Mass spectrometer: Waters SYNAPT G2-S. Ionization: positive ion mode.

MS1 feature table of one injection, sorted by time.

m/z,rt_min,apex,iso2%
113.9398,4.02,2.9e2,-
133.9117,4.02,2.8e2,-
213.1106,4.02,2.3e2,-
311.2556,4.02,2.1e2,-
116.0526,4.02,2.1e2,-
188.9378,4.08,5.6e2,-
133.9749,4.08,2.2e2,-
105.9537,4.08,1.7e2,-
241.0680,4.16,1.4e3,-
242.8848,4.16,3.6e2,-
220.9339,4.16,3.0e2,-
230.8901,4.16,3.0e2,-
119.9571,4.16,2.4e2,-
169.9324,4.16,1.6e2,-
331.8848,4.22,4.2e2,-
251.9031,4.22,3.6e2,-
126.9601,4.22,2.8e2,-
168.9238,4.22,2.5e2,-
100.9569,4.30,2.8e3,-
141.9833,4.30,2.1e3,-
549.1808,4.30,2.1e3,-
551.1773,4.30,1.3e3,-
170.0965,4.30,1.0e3,-
197.9162,4.30,7.4e2,-
222.9592,4.30,4.7e2,-
166.9583,4.35,4.7e2,-
109.9691,4.35,3.9e2,-
207.9838,4.35,3.7e2,-
140.9951,4.35,3.6e2,-
307.8585,4.35,3.4e2,-
216.9398,4.35,2.5e2,-
145.9553,4.35,2.3e2,-
140.0683,4.41,3.4e3,-
277.1010,4.41,2.0e3,-
157.0845,4.41,1.4e3,-
271.0852,4.41,1.0e3,-
287.0555,4.41,3.2e2,-
517.5299,4.41,2.9e2,-
280.0953,4.41,2.4e2,-
225.1092,4.41,2.0e2,-
371.0105,4.41,1.9e2,-
171.1014,4.49,3.3e3,-
413.2650,4.49,3.2e3,-
257.1355,4.49,1.6e3,-
182.0575,4.49,4.5e2,-
156.9913,4.49,4.1e2,-
479.2794,4.55,8.1e2,-
261.1289,4.55,3.3e2,-
125.9639,4.55,2.2e2,-
115.9641,4.63,3.0e3,-
142.9664,4.63,1.0e3,-
192.9314,4.63,5.5e2,-
193.9170,4.63,5.2e2,-
206.9475,4.63,3.2e2,-
165.9906,4.63,2.6e2,-
690.3243,4.69,2.0e3,-
179.9169,4.69,5.1e2,-
217.8847,4.69,4.5e2,-
130.0076,4.69,3.0e2,-
273.8551,4.69,2.7e2,-
127.9799,4.69,2.6e2,-
196.9120,4.76,6.7e2,-
691.3243,4.76,5.5e2,-
108.9614,4.76,5.1e2,-
209.9453,4.76,3.6e2,-
331.8825,4.76,3.2e2,-
140.9607,4.76,3.2e2,-
221.1156,4.76,3.0e2,-
192.9223,4.76,2.6e2,-
833.7556,4.76,2.6e2,-
212.8806,4.76,1.9e2,-
247.8912,4.82,4.9e2,-
150.9151,4.82,4.3e2,-
375.1968,4.82,3.5e2,-
195.9298,4.82,2.4e2,-
251.8993,4.82,2.4e2,-
111.9683,4.88,7.9e2,-
138.9633,4.88,6.1e2,-
177.1270,4.88,5.9e2,-
270.8869,4.88,3.5e2,-
287.1444,4.88,2.8e2,-
119.0886,4.88,2.6e2,-
822.7589,4.88,1.6e2,-
290.8576,4.96,1.7e3,-
171.1494,4.96,8.5e2,-
245.8789,4.96,3.5e2,-
168.9171,4.96,3.2e2,-
177.9488,4.96,3.1e2,-
105.9625,4.96,2.8e2,-
110.0086,4.96,2.8e2,-
255.8784,4.96,2.5e2,-
116.9626,4.96,2.4e2,-
169.9327,4.96,2.1e2,-
114.9614,4.96,2.1e2,-
250.8997,5.02,1.5e3,-
126.9715,5.02,1.5e3,-
241.8835,5.02,6.8e2,-
193.9304,5.02,4.6e2,-
237.9363,5.02,4.4e2,-
193.1310,5.02,4.1e2,-
288.9213,5.02,3.9e2,-
287.9181,5.02,3.5e2,-
158.1176,5.02,3.5e2,-
296.9048,5.02,2.8e2,-
135.0442,5.02,1.7e2,-
229.1408,5.10,1.9e3,-
184.8851,5.10,1.6e3,-
138.9902,5.10,5.8e2,-
197.9076,5.10,4.7e2,-
225.9106,5.10,3.4e2,-
458.8995,5.10,2.7e2,-
208.9435,5.15,2.4e3,-
161.0960,5.15,7.6e2,-
172.9771,5.15,7.4e2,-
771.2858,5.15,7.0e2,-
223.9065,5.15,6.7e2,-
227.8836,5.15,6.2e2,-
381.0780,5.15,3.6e2,-
234.8660,5.15,3.4e2,-
230.8886,5.15,3.3e2,-
258.8847,5.15,3.1e2,-
133.9117,5.15,2.7e2,-
138.9801,5.15,2.4e2,-
211.0929,5.15,1.6e2,-
339.8287,5.15,1.5e2,-
145.9285,5.15,1.5e2,-
245.8940,5.23,2.4e3,-
233.1138,5.23,2.1e3,-
196.8863,5.23,3.5e2,-
218.9278,5.29,2.1e3,-
158.9613,5.29,1.3e3,-
279.0945,5.29,7.9e2,-
149.9067,5.29,5.2e2,-
201.9536,5.29,5.1e2,-
103.9557,5.29,5.0e2,-
523.3045,5.29,4.9e2,-
242.8912,5.29,4.3e2,-
100.5102,5.29,4.2e2,-
159.9560,5.29,4.2e2,-
213.1099,5.29,4.0e2,-
177.9014,5.29,3.8e2,-
251.9038,5.29,2.6e2,-
167.9172,5.35,2.0e3,-
768.5952,5.35,1.5e3,-
309.9361,5.35,1.2e3,-
213.9219,5.35,4.8e2,-
365.1025,5.35,4.1e2,-
104.9549,5.35,3.7e2,-
144.9825,5.35,3.5e2,-
250.9545,5.35,3.4e2,-
182.0571,5.35,2.6e2,-
219.8980,5.35,2.6e2,-
210.9306,5.35,2.5e2,-
191.9401,5.43,2.1e3,-
291.8587,5.43,4.8e2,-
164.9204,5.43,4.5e2,-
196.8846,5.43,3.3e2,-
270.8907,5.43,3.1e2,-
270.9148,5.43,2.6e2,-
121.9565,5.43,2.2e2,-
783.2843,5.43,2.0e2,-
130.9664,5.48,2.0e3,-
135.9922,5.48,5.6e2,-
124.9560,5.48,5.5e2,-
266.9149,5.48,4.9e2,-
136.9215,5.48,4.8e2,-
101.9397,5.48,3.6e2,-
726.8629,5.48,3.5e2,-
193.9404,5.48,3.1e2,-
185.8849,5.48,2.5e2,-
236.9383,5.56,1.9e3,-
181.9325,5.56,1.3e3,-
209.9388,5.56,7.9e2,-
143.9589,5.56,5.1e2,-
239.0876,5.56,4.3e2,-
269.9111,5.62,1.2e3,-
215.8888,5.62,8.0e2,-
220.1126,5.62,5.7e2,-
117.9348,5.70,1.2e3,-
449.2695,5.76,1.3e3,-
755.1180,5.82,2.2e3,-
331.2084,5.82,1.9e3,-
707.8574,5.82,1.7e3,-
715.0283,5.96,3.2e3,-
782.2823,6.04,2.0e3,-
844.4296,6.31,3.5e3,-
846.4411,6.39,3.5e3,-
849.8744,6.75,3.3e3,-
823.5367,7.04,2.9e3,-
822.8923,7.18,2.8e3,-
823.5143,7.18,2.1e3,-
799.6670,7.24,2.7e3,-
849.1388,7.24,2.1e3,-
846.1191,7.30,1.5e3,-
849.1021,7.44,2.6e3,-
848.0725,7.59,2.9e3,-
217.8849,7.67,9.6e2,-
229.1416,7.73,3.4e3,-
725.4528,7.73,3.2e3,-
560.3273,7.73,1.8e3,-
